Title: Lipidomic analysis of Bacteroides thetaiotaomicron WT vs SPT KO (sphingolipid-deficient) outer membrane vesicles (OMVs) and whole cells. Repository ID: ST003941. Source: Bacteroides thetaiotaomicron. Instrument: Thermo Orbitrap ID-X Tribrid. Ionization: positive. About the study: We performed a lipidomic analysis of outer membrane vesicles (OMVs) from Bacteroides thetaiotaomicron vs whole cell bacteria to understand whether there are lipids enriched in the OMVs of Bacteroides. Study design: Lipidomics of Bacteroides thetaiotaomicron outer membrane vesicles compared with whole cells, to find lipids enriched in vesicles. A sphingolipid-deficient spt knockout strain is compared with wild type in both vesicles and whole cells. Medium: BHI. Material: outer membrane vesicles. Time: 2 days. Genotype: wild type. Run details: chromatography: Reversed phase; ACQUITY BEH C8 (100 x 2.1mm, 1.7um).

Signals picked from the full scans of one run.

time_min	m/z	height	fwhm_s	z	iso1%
8.32	784.457	6.0e4	3	1	40
8.33	257.211	1.5e5	3	-	-
8.33	580.494	5.7e4	3	1	50
8.34	703.575	1.1e5	3	1	51
8.34	716.230	5.7e4	3	1	61
8.35	492.441	1.9e5	3	1	37
8.35	1009.841	5.7e4	2	-	-
8.35	497.397	4.1e5	3	1	33
8.35	475.415	9.5e4	4	1	43
8.35	860.610	5.5e4	12	-	-
8.35	419.352	5.0e4	3	-	-
8.37	702.507	6.5e4	3	1	51
8.37	569.382	5.2e4	2	-	-
8.38	745.517	2.1e5	3	1	46
8.38	813.505	1.8e5	3	1	45
8.38	791.523	1.6e5	3	1	53
8.38	751.534	1.5e5	3	1	43
8.38	859.606	9.4e4	11	-	-
8.38	535.520	8.9e4	7	-	-
8.38	875.475	7.2e4	4	1	65
8.38	827.520	6.4e4	3	-	-
8.38	889.491	6.4e4	3	1	33
8.38	566.551	6.3e4	2	-	-
8.38	881.492	5.7e4	3	1	57
8.38	830.495	5.2e4	3	-	-
8.39	607.491	9.9e4	5	-	-
8.39	805.538	6.0e4	4	1	49
8.40	915.602	3.6e5	3	1	57
8.40	910.647	1.6e5	3	1	63
8.41	590.476	3.5e5	3	1	37
8.41	590.512	2.4e5	4	1	35
8.41	606.441	2.0e5	3	1	39
8.41	452.870	1.4e5	13	-	-
8.41	674.428	1.1e5	3	1	37
8.41	612.458	8.2e4	2	1	44
8.41	456.317	7.4e4	13	-	-
8.41	639.531	7.2e4	3	1	46
8.42	449.342	5.5e4	6	-	-
8.44	505.423	1.7e5	3	1	30
8.44	456.864	5.4e4	10	-	-
8.45	546.505	2.4e5	3	1	20
8.45	556.494	2.2e5	11	1	36
8.45	457.272	1.3e5	10	-	-
8.45	443.304	1.2e5	13	-	-
8.45	581.573	8.8e4	4	1	44
8.45	450.873	7.2e4	10	-	-
8.45	577.423	5.2e4	7	-	-
8.46	521.457	1.3e5	9	1	34
8.47	573.449	1.7e5	4	1	35
8.47	282.204	1.3e5	33	-	-
8.47	712.489	7.7e4	3	-	-
8.47	604.528	5.2e4	7	1	47
8.47	560.502	1.5e5	2	1	45
8.47	520.509	5.4e4	3	-	-
8.47	576.533	5.1e4	3	-	-
8.48	852.429	1.2e5	3	1	47
8.48	779.450	6.8e4	3	-	-
8.48	866.445	6.5e4	3	1	69
8.48	801.432	6.2e4	3	-	-
8.49	716.454	3.8e5	3	1	40
8.49	784.442	3.5e5	3	1	38
8.49	722.471	2.7e5	3	1	47
8.49	762.460	2.6e5	3	1	41
8.49	537.488	2.4e5	3	1	33
8.49	846.412	1.3e5	3	1	43
8.49	776.475	1.3e5	3	1	43
8.49	798.457	1.2e5	3	1	38
8.49	820.413	9.3e4	3	1	37
8.49	860.428	9.0e4	3	1	32
8.49	888.400	8.4e4	3	-	-
8.49	1356.007	7.0e4	2	1	99
8.49	697.481	6.9e4	2	-	-
8.49	790.459	6.5e4	2	-	-
8.49	914.400	5.3e4	3	-	-
8.49	752.604	6.9e4	4	-	-
8.49	1062.897	6.6e4	4	1	50
8.49	596.598	5.7e4	3	1	41
8.50	1190.098	2.9e5	2	1	76
8.50	1024.852	2.5e5	3	1	76
8.50	622.517	1.5e5	3	1	39
8.50	1118.988	1.1e5	4	1	61
8.50	642.614	5.6e4	2	-	-
8.51	1087.909	1.4e5	3	1	67
8.51	493.423	1.1e5	3	1	36
8.51	736.502	7.2e4	2	-	-
8.51	682.530	6.9e4	2	-	-
8.51	1145.003	6.8e4	2	1	81
8.51	668.514	9.6e4	3	1	36
8.51	1061.893	7.7e4	5	-	-
8.51	566.551	5.1e4	4	-	-
8.53	535.355	1.4e5	2	1	36
8.53	981.773	6.7e4	2	1	65
8.53	513.373	1.3e5	3	1	49
8.53	558.509	5.0e4	4	-	-
8.54	473.399	6.3e4	3	-	-
8.55	327.289	9.5e4	4	-	-
8.55	257.211	5.6e4	5	-	-
8.55	605.316	1.8e5	2	1	36
8.55	669.542	8.9e4	3	1	36
8.55	761.410	7.0e4	3	-	-
8.55	490.426	6.1e4	3	-	-
8.55	747.395	5.8e4	4	-	-
8.56	625.435	1.4e5	5	1	43
8.56	693.423	1.1e5	3	1	36
8.56	797.382	5.0e4	4	-	-
8.56	611.420	2.8e5	4	1	40
8.56	679.407	1.4e5	5	1	35
8.56	1070.954	1.4e5	2	1	58
8.56	585.520	1.2e5	3	-	-
8.56	999.799	1.1e5	4	1	86
8.56	617.437	8.4e4	5	1	47
8.56	679.539	6.9e4	2	-	-
8.57	535.310	5.1e4	3	-	-
8.58	549.429	1.1e5	6	-	-
8.58	489.313	1.5e5	7	1	28
8.59	454.371	1.1e5	5	-	-
8.59	573.466	5.1e4	2	-	-
8.60	582.546	5.4e4	3	-	-
8.60	758.570	1.4e5	3	1	55
8.60	604.528	6.1e4	3	1	42
8.61	716.523	1.4e5	3	1	38
8.61	641.535	6.4e4	2	1	38
8.62	530.837	5.9e4	24	-	-
8.62	547.472	5.5e4	4	1	39
8.63	639.567	5.7e4	9	-	-
8.64	665.583	1.6e5	3	1	39
8.64	450.873	7.0e4	4	-	-
8.65	587.465	2.9e5	4	1	42
8.65	586.438	1.8e5	3	1	43
8.65	582.509	1.4e5	5	1	41
8.66	576.343	1.5e5	9	-	-
8.68	456.317	7.2e4	4	-	-
8.68	304.285	5.0e4	99	-	-
8.68	692.523	2.8e5	9	1	47
8.68	721.586	1.8e5	3	-	-
8.68	591.438	1.2e5	4	-	-
8.68	572.825	8.2e4	8	-	-
8.68	471.841	5.1e4	39	-	-
8.69	256.906	3.2e5	2	-	-
8.69	704.522	2.5e5	3	1	39
8.69	311.258	2.0e5	3	-	-
8.69	360.864	1.1e5	6	-	-
8.69	553.483	8.2e4	3	-	-
8.69	456.883	7.8e4	8	-	-
8.69	348.881	7.0e4	22	-	-
8.69	273.896	6.1e4	2	-	-
8.70	538.563	3.6e5	3	-	-
8.70	281.295	3.4e5	3	-	-
8.70	214.918	2.4e5	43	-	-
8.70	392.881	1.9e5	4	-	-
8.70	442.868	1.7e5	23	-	-
8.70	672.454	1.3e5	9	-	-
8.70	352.925	1.3e5	9	-	-
8.70	420.912	1.2e5	5	-	-
8.70	697.654	1.2e5	2	-	-
8.70	610.624	1.1e5	3	-	-
8.70	519.439	9.8e4	3	-	-
8.70	526.431	9.7e4	3	-	-
8.70	988.893	9.1e4	3	1	91
8.70	224.128	8.5e4	3	-	-
8.70	496.899	8.1e4	3	-	-
8.70	422.835	7.4e4	4	-	-
8.70	612.840	6.8e4	3	-	-
8.70	510.855	6.6e4	30	-	-
8.70	418.880	6.3e4	7	-	-
8.70	502.865	5.3e4	4	-	-
8.70	1085.977	2.0e5	3	1	57
8.70	696.650	1.5e5	2	-	-
8.70	299.306	1.3e5	2	-	-
8.70	955.843	1.0e5	3	-	-
8.70	582.594	1.0e5	3	-	-
8.70	577.338	8.6e4	5	-	-
8.70	324.952	8.6e4	5	-	-
8.70	634.795	8.4e4	3	-	-
8.70	436.851	7.9e4	28	-	-
8.70	275.164	7.6e4	3	-	-
8.70	508.881	7.1e4	4	-	-
8.70	468.390	5.9e4	8	-	-
8.71	621.488	1.4e5	3	-	-
8.71	488.899	8.6e4	9	-	-
8.71	652.133	7.3e4	3	-	-
8.71	520.827	5.3e4	5	-	-
8.72	677.409	1.2e5	10	-	-
8.72	568.578	1.0e5	3	-	-
8.72	640.813	5.2e4	3	-	-
8.75	585.449	2.8e5	3	1	40
8.75	563.490	8.5e4	3	1	36
8.75	1115.940	1.2e5	5	1	73
8.75	1125.925	5.4e4	4	1	60
8.77	615.460	9.7e4	3	1	55
8.77	797.382	5.0e4	5	-	-
8.77	850.252	1.8e5	3	1	65
8.77	604.530	1.7e5	3	1	40
8.77	1149.961	1.4e5	3	1	79
8.77	1089.925	1.1e5	6	1	62
8.77	693.423	1.0e5	5	-	-
8.77	587.503	5.6e4	2	-	-
8.77	814.605	5.5e4	2	-	-
8.78	549.536	1.8e5	3	1	37
8.78	734.570	7.8e4	3	1	50
